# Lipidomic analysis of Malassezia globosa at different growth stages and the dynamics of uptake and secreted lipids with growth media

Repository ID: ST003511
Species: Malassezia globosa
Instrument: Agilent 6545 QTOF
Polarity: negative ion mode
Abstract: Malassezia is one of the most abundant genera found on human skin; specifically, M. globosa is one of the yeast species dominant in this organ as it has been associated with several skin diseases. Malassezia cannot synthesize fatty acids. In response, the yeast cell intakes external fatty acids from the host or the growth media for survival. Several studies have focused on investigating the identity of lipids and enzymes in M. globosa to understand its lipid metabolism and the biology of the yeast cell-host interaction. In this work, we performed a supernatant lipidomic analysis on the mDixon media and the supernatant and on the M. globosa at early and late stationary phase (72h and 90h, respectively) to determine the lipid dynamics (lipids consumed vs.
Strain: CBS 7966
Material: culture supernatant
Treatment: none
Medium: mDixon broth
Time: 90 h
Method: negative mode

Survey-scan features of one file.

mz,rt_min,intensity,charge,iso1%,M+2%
233.009,19.77,1.8e3,-,-,-
115.002,19.78,1.1e3,-,-,-
149.005,19.79,1.5e3,-,-,-
326.188,19.79,1.2e3,-,-,-
248.972,19.79,1.2e3,-,-,-
694.639,19.80,1.5e3,1,65,-
134.895,19.80,1.4e3,-,-,-
559.328,19.80,1.2e3,-,-,-
418.325,19.82,1.2e3,-,-,-
218.052,19.83,9.6e2,-,-,-
148.007,19.84,1.0e3,-,-,-
457.301,19.87,1.2e3,-,-,-
501.306,19.87,1.0e3,-,-,-
204.997,19.88,1.1e3,-,-,-
116.025,19.90,9.9e2,-,-,-
190.019,19.92,1.6e3,-,-,-
1612.377,19.92,1.2e3,1,87,77
165.041,19.93,2.3e3,-,-,-
313.079,19.94,2.4e3,1,33,-
223.029,19.94,2.1e3,-,-,-
218.052,19.95,9.5e2,-,-,-
218.031,19.96,1.3e3,-,-,-
102.005,19.96,9.5e2,-,-,-
501.309,19.97,1.0e3,-,-,-
461.329,19.98,1.4e3,-,-,-
247.061,19.98,9.7e2,-,-,-
415.307,20.00,1.0e3,-,-,-
557.371,20.02,1.4e3,-,-,-
104.997,20.03,2.1e3,-,-,-
558.334,20.05,1.1e3,-,-,-
219.049,20.05,1.8e3,-,-,-
203.016,20.05,1.7e3,-,-,-
517.321,20.07,1.8e3,1,30,-
513.329,20.07,1.0e3,-,-,-
206.014,20.08,9.6e2,-,-,-
170.833,20.09,1.0e3,-,-,-
532.319,20.10,1.1e3,-,-,-
335.013,20.10,1.3e3,-,-,-
530.321,20.12,1.8e3,-,-,-
461.330,20.12,1.2e3,-,-,-
415.319,20.13,1.9e3,-,-,-
173.007,20.13,1.1e3,-,-,-
201.022,20.13,1.1e3,-,-,-
233.009,20.14,1.5e3,-,-,-
172.008,20.15,1.0e3,-,-,-
1027.868,20.15,1.0e3,-,-,-
175.004,20.16,2.3e3,-,-,-
147.008,20.16,1.8e3,-,-,-
297.154,20.16,1.1e3,-,-,-
156.014,20.17,1.2e3,-,-,-
118.997,20.18,1.3e3,-,-,-
232.012,20.19,1.2e3,-,-,-
490.316,20.19,1.1e3,-,-,-
118.000,20.19,1.1e3,-,-,-
157.014,20.22,1.8e3,-,-,-
219.027,20.23,9.9e2,-,-,-
128.999,20.24,1.5e3,-,-,-
235.024,20.24,1.1e3,-,-,-
219.030,20.24,1.2e3,-,-,-
825.630,20.25,1.0e3,-,-,-
516.324,20.27,2.1e3,-,-,-
461.330,20.27,1.2e3,1,41,-
204.018,20.29,2.4e3,-,-,-
501.312,20.29,1.5e3,-,-,-
218.928,20.30,1.4e3,-,-,-
559.329,20.30,1.0e3,-,-,-
339.328,20.31,1.1e3,-,-,-
284.269,20.31,1.1e3,-,-,-
116.928,20.32,1.9e3,-,-,-
487.352,20.32,1.5e3,-,-,-
112.007,20.32,1.2e3,-,-,-
148.008,20.33,1.0e3,-,-,-
1524.361,20.34,9.4e2,1,104,88
205.014,20.37,2.1e3,-,-,-
146.012,20.37,1.4e3,-,-,-
134.865,20.37,1.2e3,-,-,-
139.007,20.37,2.4e3,-,-,-
461.330,20.39,1.2e3,-,-,-
174.007,20.39,1.6e3,-,-,-
381.233,20.40,1.2e3,-,-,-
257.937,20.40,1.0e3,-,-,-
460.315,20.40,2.1e3,-,-,-
118.997,20.40,1.5e3,-,-,-
104.001,20.40,1.3e3,-,-,-
532.319,20.42,1.0e3,-,-,-
174.023,20.43,1.0e3,-,-,-
202.019,20.43,2.0e3,-,-,-
558.330,20.44,9.6e2,-,-,-
175.021,20.44,9.9e2,-,-,-
1382.318,20.45,1.9e3,1,77,-
462.314,20.45,1.4e3,-,-,-
128.002,20.45,1.3e3,-,-,-
102.005,20.46,1.4e3,-,-,-
453.291,20.46,1.1e3,-,-,-
1494.312,20.46,1.5e3,1,122,84
429.304,20.46,1.2e3,-,-,-
175.874,20.46,1.0e3,-,-,-
371.067,20.47,1.3e3,-,-,-
1379.317,20.48,1.8e3,1,108,-
207.012,20.48,1.3e3,-,-,-
